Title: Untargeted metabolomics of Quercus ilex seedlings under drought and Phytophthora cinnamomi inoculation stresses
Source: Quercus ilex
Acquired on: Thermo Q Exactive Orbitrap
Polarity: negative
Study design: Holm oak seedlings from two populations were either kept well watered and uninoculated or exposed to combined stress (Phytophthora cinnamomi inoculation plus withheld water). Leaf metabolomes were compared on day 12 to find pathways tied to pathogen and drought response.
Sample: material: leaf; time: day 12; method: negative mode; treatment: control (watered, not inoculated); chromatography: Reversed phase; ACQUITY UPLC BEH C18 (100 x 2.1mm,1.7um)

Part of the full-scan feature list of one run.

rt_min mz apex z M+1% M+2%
4.36 447.1142 1.7e6 1 22 -
4.36 647.1979 3.8e6 1 32 9
4.36 541.1692 1.1e6 1 21 -
4.36 745.1404 1.0e6 1 44 14
4.36 650.0730 9.1e5 2 69 -
4.36 511.1792 8.0e5 1 25 -
4.37 579.1505 8.3e6 1 32 8
4.38 455.1558 9.8e5 1 24 -
4.38 425.1452 4.2e6 1 22 4
4.38 523.1663 1.2e6 1 24 -
4.39 177.0192 9.1e5 - - -
4.39 449.1087 2.9e6 1 22 -
4.39 954.0974 1.9e6 2 92 -
4.39 495.1144 1.2e6 1 25 -
4.40 179.0348 4.4e6 1 10 -
4.40 784.0760 2.0e6 2 63 -
4.40 652.1325 2.0e6 2 84 -
4.40 409.0597 1.9e6 1 22 -
4.40 319.0456 8.4e5 1 18 -
4.41 153.0192 5.2e6 - - -
4.41 391.1244 4.3e6 1 18 -
4.41 169.0141 2.5e6 1 10 -
4.41 483.0780 1.8e6 1 22 -
4.41 483.1142 3.4e6 1 22 5
4.41 453.1189 2.7e6 1 26 -
4.41 453.0673 2.3e6 1 24 -
4.41 686.0650 1.4e6 2 63 -
4.42 709.0785 4.5e6 2 76 -
4.42 431.1192 1.5e6 1 19 -
4.43 113.9887 5.7e6 - - -
4.43 729.1448 5.4e6 1 42 14
4.43 247.0246 1.9e6 1 15 -
4.43 288.9989 8.7e5 - - -
4.43 325.0926 8.0e6 1 18 3
4.43 417.1401 2.0e6 1 25 -
4.43 307.0093 1.5e6 1 17 -
4.44 451.2184 1.2e6 1 28 -
4.44 538.0555 8.9e5 2 50 -
4.45 415.1244 1.2e6 1 21 -
4.45 429.1035 1.2e6 1 20 -
4.46 355.1032 4.1e6 1 19 -
4.46 508.1006 2.1e6 2 53 -
4.46 597.1064 9.6e5 2 59 -
4.46 1017.2100 9.3e5 1 66 25
4.46 347.0769 3.8e6 1 21 4
4.46 573.1821 8.1e5 1 27 -
4.46 413.1663 8.0e5 1 20 -
4.47 447.1870 1.7e6 1 27 -
4.47 593.1299 3.7e6 1 30 9
4.47 393.1765 1.6e6 1 26 -
4.48 523.1664 2.4e6 1 21 -
4.48 601.0543 9.3e5 2 54 -
4.49 125.0242 2.1e6 - - -
4.49 587.0571 1.8e6 2 65 -
4.49 437.1086 1.6e6 1 19 -
4.49 635.0887 1.0e6 1 31 -
4.49 567.0598 8.2e5 2 65 -
4.49 503.1770 1.4e6 1 20 -
4.49 369.0823 1.1e6 1 18 -
4.50 395.1919 1.4e6 1 24 -
4.50 457.1351 9.0e5 1 24 -
4.50 407.0981 3.1e6 1 20 -
4.50 469.0048 8.9e5 1 35 -
4.51 357.1188 9.2e5 1 18 -
4.51 645.1222 4.9e6 1 37 9
4.51 691.1278 2.9e6 1 38 9
4.51 623.1403 2.4e6 1 35 -
4.51 613.1116 2.0e6 1 37 36
4.51 599.1148 9.2e5 1 32 -
4.52 576.1268 5.8e6 - - -
4.52 575.1190 2.0e6 - - -
4.52 425.1663 8.7e6 1 19 4
4.52 341.1237 1.8e6 1 17 -
4.52 491.1227 9.5e5 - - -
4.53 477.1375 7.9e5 - - -
4.53 346.1140 9.3e6 1 16 2
4.53 300.1086 2.4e6 1 14 -
4.55 471.1505 4.5e6 1 23 4
4.55 401.0874 1.7e6 1 25 -
4.55 505.1563 1.3e6 1 21 -
4.55 437.0724 9.0e5 1 26 -
4.55 319.0820 8.8e6 1 18 2
4.55 541.0256 6.2e6 2 49 -
4.55 436.0881 3.3e6 1 24 -
4.55 287.0560 1.4e6 1 16 -
4.55 467.1767 1.0e6 1 20 -
4.55 433.0750 9.6e5 1 19 -
4.55 557.1276 8.9e5 1 25 -
4.55 652.6341 8.9e5 - - -
4.55 417.0591 8.3e5 1 22 -
4.56 593.1297 2.4e6 1 37 10
4.56 241.1080 2.2e6 1 14 -
4.56 112.9813 1.9e6 - - -
4.56 337.0927 8.9e5 1 16 -
4.56 587.1978 3.4e6 1 30 7
4.56 439.1219 2.3e6 1 20 -
4.56 571.2027 2.1e6 1 28 -
4.56 639.1690 1.4e6 1 26 -
4.56 861.0885 1.3e6 2 88 -
4.56 361.1053 1.2e6 1 22 34
